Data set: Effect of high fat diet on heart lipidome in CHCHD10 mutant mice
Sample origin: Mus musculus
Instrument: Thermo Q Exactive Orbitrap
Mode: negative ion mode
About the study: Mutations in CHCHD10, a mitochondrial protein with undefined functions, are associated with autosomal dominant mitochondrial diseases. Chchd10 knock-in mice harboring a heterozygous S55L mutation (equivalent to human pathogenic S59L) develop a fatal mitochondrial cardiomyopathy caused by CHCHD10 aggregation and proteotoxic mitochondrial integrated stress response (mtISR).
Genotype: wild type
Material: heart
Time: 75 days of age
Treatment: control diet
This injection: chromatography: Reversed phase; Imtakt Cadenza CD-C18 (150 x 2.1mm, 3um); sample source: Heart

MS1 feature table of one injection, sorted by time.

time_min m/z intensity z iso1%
20.29 624.5327 5.8e4 - -
20.29 1543.2144 5.8e4 1 76
20.29 958.7227 5.8e4 1 64
20.29 604.8898 5.5e4 - -
20.29 1566.1901 4.9e4 - -
20.29 297.2436 4.5e4 - -
20.29 204.4139 4.4e4 - -
20.31 634.8819 2.5e5 1 44
20.33 808.5870 3.2e5 1 43
20.33 231.9317 3.0e5 - -
20.33 755.5804 1.4e5 1 31
20.33 601.8960 6.1e4 - -
20.33 682.5320 4.3e4 - -
20.35 872.6419 2.2e5 - -
20.35 1575.2287 2.1e5 1 106
20.35 1574.1480 7.0e4 - -
20.35 1479.9541 6.2e4 - -
20.35 852.5740 4.9e4 - -
20.35 1597.1364 4.8e4 - -
20.37 932.5342 1.6e5 1 74
20.37 960.6702 1.4e5 1 66
20.37 1551.2210 1.2e5 1 96
20.37 200.6469 1.1e5 - -
20.37 989.6582 7.8e4 1 71
20.37 989.5098 7.3e4 - -
20.37 1590.1844 6.1e4 1 96
20.37 1000.5240 5.4e4 - -
20.37 926.5107 5.0e4 - -
20.37 1580.1393 4.9e4 1 89
20.37 200.8977 4.7e4 - -
20.37 362.8756 4.4e4 - -
20.39 865.5728 4.0e5 - -
20.39 1582.1582 3.2e5 1 106
20.39 740.5615 3.1e5 1 43
20.39 894.6616 1.5e5 1 70
20.39 1558.1564 1.2e5 1 77
20.39 1235.7479 1.1e5 - -
20.39 900.5517 9.0e4 1 61
20.39 826.6421 8.5e4 1 61
20.39 1007.5476 7.8e4 - -
